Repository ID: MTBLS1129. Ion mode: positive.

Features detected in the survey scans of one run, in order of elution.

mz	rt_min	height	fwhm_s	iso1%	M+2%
929.671	2.60	5.3e3	2	-	-
951.851	2.60	5.1e3	1	-	-
619.068	2.60	5.0e3	2	-	-
834.076	2.60	4.8e3	3	-	-
780.555	2.60	4.8e3	2	131	-
944.453	2.60	4.7e3	2	-	-
664.346	2.60	4.7e3	3	-	-
514.053	2.60	4.6e3	1	-	-
695.496	2.60	4.6e3	3	-	-
954.678	2.60	4.3e3	1	-	-
783.883	2.60	4.3e3	2	-	-
787.065	2.60	4.1e3	2	-	-
793.553	2.60	3.7e3	2	-	-
626.324	2.60	3.6e3	5	-	-
713.804	2.60	3.5e3	2	-	-
836.582	2.60	3.4e3	3	130	-
634.324	2.60	3.3e3	2	-	-
791.744	2.61	2.8e4	2	78	-
621.195	2.61	2.7e4	2	60	-
587.434	2.61	2.6e4	2	-	-
993.699	2.61	2.4e4	2	-	-
712.077	2.61	2.4e4	2	-	-
993.503	2.61	2.3e4	2	-	-
642.193	2.61	2.3e4	2	-	-
938.882	2.61	2.2e4	2	-	-
827.753	2.61	2.2e4	2	-	-
950.087	2.61	2.2e4	2	33	-
782.239	2.61	2.2e4	2	-	-
950.693	2.61	2.1e4	3	-	-
671.495	2.61	2.1e4	2	-	-
776.720	2.61	2.0e4	2	68	-
939.085	2.61	2.0e4	2	-	-
798.401	2.61	1.9e4	2	-	-
828.758	2.61	1.9e4	2	-	-
578.932	2.61	1.9e4	2	-	-
899.064	2.61	1.8e4	2	-	-
712.226	2.61	1.8e4	3	25	-
938.680	2.61	1.8e4	2	-	-
711.654	2.61	1.7e4	2	-	-
834.413	2.61	1.7e4	2	85	-
830.258	2.61	1.7e4	2	92	-
939.282	2.61	1.6e4	2	-	-
993.300	2.61	1.5e4	2	35	-
774.395	2.61	1.5e4	2	88	-
798.229	2.61	1.5e4	2	105	-
993.902	2.61	1.5e4	2	-	-
899.263	2.61	1.5e4	2	-	-
697.505	2.61	1.4e4	2	-	-
666.626	2.61	1.4e4	2	-	-
788.897	2.61	1.4e4	2	73	-
594.061	2.61	1.4e4	2	-	-
586.935	2.61	1.3e4	2	-	-
715.356	2.61	1.3e4	2	-	-
950.886	2.61	1.3e4	2	-	-
834.244	2.61	1.2e4	2	148	-
939.855	2.61	1.2e4	2	-	-
715.793	2.61	1.2e4	3	-	-
715.935	2.61	1.2e4	2	-	-
697.363	2.61	1.1e4	3	-	-
710.646	2.61	1.1e4	3	-	-
621.070	2.61	1.1e4	3	-	-
643.054	2.61	1.1e4	2	-	-
684.633	2.61	1.1e4	2	-	-
684.489	2.61	1.1e4	2	-	-
562.049	2.61	1.1e4	3	-	-
753.396	2.61	1.1e4	3	-	-
957.873	2.61	1.0e4	2	-	-
899.466	2.61	1.0e4	2	-	-
958.079	2.61	1.0e4	2	-	-
619.319	2.61	1.0e4	2	-	-
671.625	2.61	9.9e3	2	-	-
715.213	2.61	9.9e3	2	-	-
788.731	2.61	9.9e3	2	140	-
994.102	2.61	9.5e3	2	-	-
755.716	2.61	9.5e3	3	69	-
931.867	2.61	9.4e3	3	-	-
949.886	2.61	9.3e3	2	-	-
676.346	2.61	9.1e3	3	-	-
830.100	2.61	9.0e3	2	46	51
623.204	2.61	8.9e3	2	-	-
621.825	2.61	8.9e3	2	54	-
676.487	2.61	8.6e3	2	-	-
705.935	2.61	8.5e3	2	-	-
623.080	2.61	8.2e3	2	-	-
936.657	2.61	8.1e3	2	-	-
946.675	2.61	7.9e3	2	-	-
707.790	2.61	7.9e3	3	-	-
684.775	2.61	7.9e3	2	-	-
622.951	2.61	7.9e3	3	-	-
697.786	2.61	7.7e3	2	-	-
707.934	2.61	7.7e3	3	-	-
671.771	2.61	7.6e3	2	-	-
707.505	2.61	7.5e3	3	-	-
695.216	2.61	7.5e3	2	-	-
551.459	2.61	7.4e3	2	-	-
798.073	2.61	7.4e3	2	-	-
695.359	2.61	7.3e3	2	-	-
707.651	2.61	6.7e3	3	-	-
993.101	2.61	6.6e3	2	-	-
716.076	2.61	6.4e3	2	-	-
676.202	2.61	6.4e3	2	-	-
996.309	2.61	6.3e3	2	-	-
697.216	2.61	6.3e3	2	-	-
664.196	2.61	6.2e3	3	-	-
583.046	2.61	6.1e3	2	-	-
514.268	2.61	6.1e3	3	-	-
668.488	2.61	6.1e3	2	-	-
706.079	2.61	6.1e3	3	-	-
676.629	2.61	6.1e3	2	-	-
668.339	2.61	6.1e3	2	-	-
958.475	2.61	5.9e3	2	-	-
906.655	2.61	5.9e3	2	-	-
623.321	2.61	5.8e3	2	-	-
610.441	2.61	5.8e3	2	-	-
938.485	2.61	5.8e3	2	-	-
694.928	2.61	5.8e3	2	-	-
946.269	2.61	5.7e3	2	-	-
708.081	2.61	5.7e3	2	-	-
825.591	2.61	5.6e3	2	-	-
996.505	2.61	5.6e3	2	-	-
906.855	2.61	5.6e3	2	-	-
514.158	2.61	5.6e3	2	-	-
906.450	2.61	5.4e3	1	-	-
707.366	2.61	5.4e3	4	-	-
831.915	2.61	5.4e3	2	-	-
626.451	2.61	5.3e3	4	-	-
831.751	2.61	5.3e3	2	86	-
697.938	2.61	5.3e3	2	-	-
703.789	2.61	5.3e3	2	-	-
655.744	2.61	5.2e3	2	-	-
795.731	2.61	5.1e3	2	-	-
840.745	2.61	5.1e3	3	79	-
787.221	2.61	5.0e3	2	-	-
840.901	2.61	5.0e3	2	-	-
619.452	2.61	4.9e3	4	-	-
940.457	2.61	4.8e3	2	-	-
610.316	2.61	4.8e3	3	-	-
715.073	2.61	4.7e3	3	-	-
626.572	2.61	4.6e3	2	-	-
582.921	2.61	4.6e3	2	-	-
795.898	2.61	4.6e3	2	-	-
587.809	2.61	4.5e3	1	-	-
647.898	2.61	4.5e3	2	-	-
684.917	2.61	4.4e3	2	-	-
694.785	2.61	4.4e3	2	-	-
773.896	2.61	4.4e3	2	190	-
756.213	2.61	4.4e3	1	-	-
829.925	2.61	4.3e3	2	-	-
804.891	2.61	4.3e3	2	-	-
823.253	2.61	4.2e3	3	97	-
705.365	2.61	4.2e3	3	-	-
684.203	2.61	4.1e3	2	-	-
946.873	2.61	4.1e3	2	-	-
825.421	2.61	4.1e3	3	107	-
832.256	2.61	4.0e3	2	-	-
610.571	2.61	3.9e3	2	-	-
947.443	2.61	3.9e3	2	-	-
813.248	2.61	3.9e3	2	238	-
831.593	2.61	3.8e3	3	122	-
709.371	2.61	3.5e3	4	-	-
626.702	2.61	3.3e3	4	-	-
562.176	2.61	2.3e4	2	57	-
642.908	2.61	2.2e4	2	-	-
562.547	2.61	2.1e4	2	-	-
749.056	2.61	1.8e4	3	55	-
898.864	2.61	1.4e4	2	-	-
783.551	2.61	1.3e4	2	-	-
697.647	2.61	1.0e4	2	-	-
755.881	2.61	9.1e3	2	-	-
623.073	2.61	8.9e3	2	-	-
705.794	2.61	8.3e3	2	-	-
705.650	2.61	7.7e3	3	-	-
813.414	2.61	7.4e3	2	84	-
818.418	2.61	7.1e3	3	120	-
652.806	2.61	7.0e3	2	-	-
898.657	2.61	6.6e3	2	-	-
836.748	2.61	6.6e3	2	-	-
818.585	2.61	6.2e3	3	85	-
562.798	2.61	6.2e3	2	-	-
899.665	2.61	6.2e3	2	-	-
707.798	2.61	6.0e3	4	-	-
716.091	2.61	5.2e3	3	-	-
996.112	2.61	4.8e3	2	-	-
705.503	2.61	4.7e3	4	-	-
655.955	2.61	4.5e3	3	-	-
619.196	2.61	4.4e3	3	-	-
701.505	2.61	4.3e3	3	-	-
799.063	2.61	4.2e3	2	-	-
823.087	2.61	4.1e3	3	93	-
717.214	2.61	3.4e3	2	-	-
745.417	2.62	1.4e4	2	-	-
701.932	2.62	1.1e4	3	-	-
701.793	2.62	1.0e4	3	-	-
702.075	2.62	8.8e3	2	-	-
614.189	2.62	4.1e3	2	-	-
701.651	2.62	6.2e3	3	-	-
702.216	2.62	5.5e3	3	-	-
373.216	2.62	4.5e3	2	-	-
177.138	2.62	4.0e3	5	-	-
574.293	2.63	6.9e3	2	-	-
383.896	2.63	6.8e3	2	72	-
575.340	2.63	4.3e3	2	-	-
717.862	2.63	4.2e3	2	-	-
570.551	2.63	4.0e3	2	88	-
701.224	2.63	3.5e3	2	-	-
754.565	2.63	1.7e4	3	-	-
646.344	2.63	1.0e4	2	32	-
456.848	2.63	8.0e3	2	-	-
905.073	2.63	7.9e3	2	-	-
457.045	2.63	6.1e3	2	-	-
477.061	2.63	6.1e3	2	-	-
570.806	2.63	6.0e3	1	-	-
456.652	2.63	5.9e3	2	-	-
477.257	2.63	5.0e3	2	-	-
947.886	2.63	4.5e3	2	-	-
760.396	2.63	4.4e3	2	101	-
476.854	2.63	4.2e3	2	-	-
218.977	2.63	4.1e3	2	-	-
236.070	2.63	3.9e3	6	-	-
818.091	2.63	3.3e3	2	-	-
905.478	2.63	3.2e3	2	-	-
646.484	2.64	2.8e4	2	-	-
566.054	2.64	2.7e4	2	-	-
677.640	2.64	2.7e4	2	-	-
565.803	2.64	2.3e4	2	53	-
677.351	2.64	2.1e4	2	-	-
754.062	2.64	2.0e4	2	133	-
790.238	2.64	2.0e4	1	-	-
566.176	2.64	1.9e4	2	-	-
677.781	2.64	1.8e4	2	-	-
790.075	2.64	1.6e4	2	119	-
592.811	2.64	1.4e4	2	52	-
790.576	2.64	1.3e4	2	-	-
593.184	2.64	1.3e4	2	-	-
647.056	2.64	1.2e4	2	-	-
320.124	2.64	1.1e4	3	-	-
677.925	2.64	1.1e4	2	-	-
677.210	2.64	9.5e3	2	-	-
565.676	2.64	8.6e3	2	-	-
948.086	2.64	6.7e3	2	-	-
678.067	2.64	6.5e3	2	-	-
789.910	2.64	6.4e3	2	71	-
566.427	2.64	6.2e3	2	-	-
948.287	2.64	6.2e3	2	-	-
647.200	2.64	5.8e3	2	-	-
592.686	2.64	5.2e3	2	-	-
760.556	2.64	5.1e3	2	-	-
905.273	2.64	5.0e3	2	-	-
948.488	2.64	4.2e3	2	-	-
796.732	2.64	3.7e3	2	-	-
652.189	2.64	3.4e3	2	-	-
646.916	2.64	2.1e4	2	-	-
592.934	2.64	1.6e4	2	-	-
593.062	2.64	1.5e4	2	-	-
904.867	2.64	8.9e3	3	-	-
904.669	2.64	7.4e3	2	-	-
753.897	2.64	7.4e3	2	-	-
177.952	2.64	6.0e3	3	-	-
796.563	2.64	4.4e3	2	49	-
706.867	2.65	7.4e3	2	-	-
605.748	2.65	6.7e3	2	-	-
706.203	2.65	5.6e3	3	-	-
488.252	2.65	5.3e3	2	-	-
391.004	2.65	4.0e3	2	-	-
847.838	2.65	3.7e3	2	-	-
325.668	2.65	3.3e3	1	-	-
706.538	2.65	1.3e4	2	-	-
706.367	2.65	1.1e4	3	85	-
440.248	2.65	9.4e3	3	24	-
390.599	2.65	5.8e3	2	-	-
605.606	2.65	5.8e3	2	-	-
605.888	2.65	5.2e3	2	-	-
488.002	2.65	4.3e3	2	60	-
606.031	2.65	3.7e3	2	-	-
593.707	2.66	2.4e4	2	18	-
594.310	2.66	2.1e4	2	-	-
371.228	2.66	2.1e4	2	15	-
480.904	2.66	6.4e3	2	89	-
742.885	2.66	3.3e3	2	-	-
571.298	2.67	2.7e4	2	-	-
570.897	2.67	1.9e4	3	18	-
571.502	2.67	1.6e4	2	-	-
727.878	2.67	1.6e4	3	130	-
742.129	2.67	1.3e4	2	54	-
495.092	2.67	1.2e4	2	53	-
742.382	2.67	1.2e4	2	-	-
713.616	2.67	1.2e4	2	56	-
571.699	2.67	8.9e3	2	-	-
594.509	2.67	8.9e3	2	-	-
476.084	2.67	8.1e3	2	52	-
494.924	2.67	7.5e3	2	140	-
360.931	2.67	7.3e3	2	40	-
727.711	2.67	6.7e3	2	72	-
873.447	2.67	6.1e3	3	-	-
409.183	2.67	5.9e3	2	-	-
601.495	2.67	5.7e3	2	-	-
601.695	2.67	5.5e3	2	-	-
873.245	2.67	5.0e3	2	-	-
361.181	2.67	5.0e3	2	-	-
475.916	2.67	4.8e3	2	130	-
734.369	2.67	3.3e3	2	89	-
599.388	2.67	1.4e4	2	-	-
713.369	2.67	8.3e3	3	122	-
624.035	2.67	7.2e3	3	-	-
873.648	2.67	7.2e3	3	-	-
666.843	2.67	5.9e3	2	99	-
300.199	2.67	4.8e3	2	-	-
702.164	2.68	2.2e4	2	-	-
728.042	2.68	2.0e4	3	75	-
585.476	2.68	1.3e4	2	-	-
624.187	2.68	1.2e4	2	-	-
699.105	2.68	1.1e4	2	111	-
709.352	2.68	7.8e3	2	-	-
667.091	2.68	7.5e3	2	-	-
877.201	2.68	6.3e3	2	-	-
876.953	2.68	6.3e3	2	70	-
709.554	2.68	6.3e3	2	-	-
591.297	2.68	4.1e3	2	71	-
876.703	2.68	3.6e3	2	-	-
932.134	2.68	3.4e3	3	-	-
701.565	2.68	1.9e4	3	33	-
584.807	2.68	1.7e4	2	-	-
699.356	2.68	1.5e4	2	-	-
624.328	2.68	1.3e4	3	-	-
702.367	2.68	1.3e4	2	21	-
624.473	2.68	1.0e4	3	-	-
624.617	2.68	6.8e3	2	-	-
377.147	2.68	6.6e3	2	-	-
699.861	2.68	6.2e3	2	-	-
873.851	2.68	4.6e3	2	-	-
624.760	2.68	4.2e3	2	-	-
627.291	2.69	4.9e3	2	-	-
336.192	2.69	4.7e3	2	-	-
554.460	2.69	4.5e3	2	-	-
605.809	2.69	4.1e3	2	63	-
617.362	2.69	1.5e4	2	36	-
450.500	2.69	1.3e4	3	-	-
215.125	2.69	9.1e3	3	-	-
433.252	2.69	5.6e3	2	-	-
599.998	2.69	5.2e3	3	102	-
664.945	2.69	4.9e3	2	-	-
554.291	2.69	4.4e3	2	75	-
328.157	2.69	4.2e3	1	-	-
543.618	2.69	3.4e3	2	-	-
421.231	2.69	3.4e3	2	-	-
95.049	2.69	3.2e3	67	-	-
787.368	2.70	1.9e4	2	57	-
829.999	2.70	8.3e3	2	75	-
450.753	2.70	7.1e3	3	-	-
904.621	2.70	3.4e3	2	-	-
665.348	2.70	3.3e3	2	-	-
830.396	2.70	1.7e4	2	-	-
830.596	2.70	1.7e4	3	-	-
830.199	2.70	1.6e4	2	21	-
787.116	2.70	1.4e4	2	128	-
630.099	2.70	1.3e4	2	-	-
688.336	2.70	1.1e4	2	-	-
630.297	2.70	1.0e4	2	-	-
792.984	2.70	9.5e3	2	43	-
629.895	2.70	9.1e3	3	-	-
688.537	2.70	8.0e3	2	-	-
630.502	2.70	7.3e3	2	-	-
860.162	2.70	6.3e3	3	57	-
958.442	2.70	5.5e3	2	-	-
904.824	2.70	4.7e3	2	-	-
783.622	2.70	4.6e3	2	-	-
990.972	2.70	3.9e3	2	169	-
905.017	2.70	3.9e3	2	-	-
837.983	2.70	3.8e3	3	-	-
837.787	2.70	3.3e3	2	-	-
763.760	2.70	3.3e3	3	-	-
698.491	2.70	3.2e3	2	-	-
766.562	2.71	2.6e4	2	-	-
948.964	2.71	2.3e4	2	-	-
787.375	2.71	2.1e4	3	52	-
766.359	2.71	2.0e4	2	16	-
766.761	2.71	2.0e4	2	-	-
793.381	2.71	1.6e4	2	-	-
947.957	2.71	1.6e4	2	-	-
147.091	2.71	1.4e4	4	11	-
793.183	2.71	1.4e4	3	20	-
766.960	2.71	1.2e4	2	-	-
830.798	2.71	1.1e4	3	-	-
957.950	2.71	1.1e4	2	15	-
688.138	2.71	8.8e3	2	-	-
957.697	2.71	8.6e3	2	94	-
767.163	2.71	7.1e3	2	-	-
629.903	2.71	7.0e3	3	-	-
774.148	2.71	6.6e3	2	-	-
638.972	2.71	6.2e3	3	-	-
688.736	2.71	6.0e3	2	-	-
991.225	2.71	5.9e3	2	91	-
330.202	2.71	5.3e3	2	-	-
773.948	2.71	5.3e3	2	-	-
763.564	2.71	4.9e3	2	-	-
774.348	2.71	4.6e3	2	-	-
638.804	2.71	4.5e3	2	112	-
763.166	2.71	4.5e3	2	-	-
860.415	2.71	4.4e3	2	-	-
783.375	2.71	4.4e3	2	88	-
